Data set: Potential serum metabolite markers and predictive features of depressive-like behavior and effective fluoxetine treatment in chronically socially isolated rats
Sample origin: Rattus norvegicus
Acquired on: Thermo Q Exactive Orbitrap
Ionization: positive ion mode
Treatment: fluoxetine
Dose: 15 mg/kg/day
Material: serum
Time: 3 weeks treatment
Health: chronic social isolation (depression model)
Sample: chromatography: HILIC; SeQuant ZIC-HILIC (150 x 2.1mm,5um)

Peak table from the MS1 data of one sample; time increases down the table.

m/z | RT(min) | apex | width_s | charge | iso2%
279.6855 | 15.37 | 4.2e5 | 16 | 2 | -
210.1208 | 15.37 | 3.4e5 | 13 | - | -
203.1387 | 15.37 | 2.1e5 | 16 | - | -
285.1186 | 15.37 | 1.6e5 | 13 | - | -
232.1027 | 15.37 | 8.0e4 | 13 | - | -
171.1377 | 15.37 | 5.9e4 | 266 | - | -
247.0335 | 15.37 | 5.0e4 | 13 | - | -
254.0936 | 15.37 | 3.0e4 | 118 | - | -
75.0555 | 15.37 | 2.3e4 | 98 | - | -
362.1798 | 15.37 | 2.1e4 | 98 | - | -
145.1051 | 15.37 | 2.1e4 | 33 | - | -
216.9223 | 15.37 | 2.0e4 | 52 | - | -
189.1344 | 15.42 | 1.4e6 | 13 | 1 | -
168.0765 | 15.42 | 4.2e5 | 26 | 1 | -
244.1287 | 15.42 | 7.1e4 | 13 | - | -
133.0630 | 15.42 | 2.5e4 | 40 | - | -
232.1651 | 15.48 | 4.0e4 | 13 | - | -
119.0602 | 15.48 | 2.3e4 | 72 | - | -
288.2022 | 15.53 | 4.9e5 | 13 | - | -
259.1395 | 15.53 | 2.0e5 | 16 | - | -
232.1117 | 15.53 | 4.1e4 | 194 | - | -
178.9904 | 15.53 | 2.4e4 | 89 | - | -
144.9819 | 15.59 | 6.7e5 | 20 | - | -
74.0600 | 15.59 | 4.8e5 | 43 | - | -
110.0599 | 15.59 | 7.5e4 | 125 | - | -
202.1546 | 15.59 | 6.7e4 | 20 | - | -
189.0730 | 15.59 | 5.8e4 | 99 | - | -
413.2652 | 15.59 | 2.6e4 | 30 | - | -
83.0439 | 15.59 | 2.4e4 | 105 | - | -
277.2000 | 15.59 | 2.1e4 | 30 | - | -
103.9551 | 15.59 | 2.0e4 | 30 | - | -
246.1442 | 15.64 | 2.4e5 | 17 | 1 | -
286.1754 | 15.64 | 1.4e5 | 30 | 1 | -
196.1804 | 15.64 | 1.0e5 | 13 | - | -
80.9478 | 15.64 | 4.2e4 | 135 | - | -
198.1233 | 15.64 | 2.4e4 | 20 | - | -
136.0480 | 15.64 | 2.1e4 | 26 | - | -
304.1607 | 15.70 | 4.0e5 | 13 | - | -
60.0446 | 15.70 | 2.5e5 | 23 | - | -
201.9905 | 15.70 | 3.0e4 | 33 | - | -
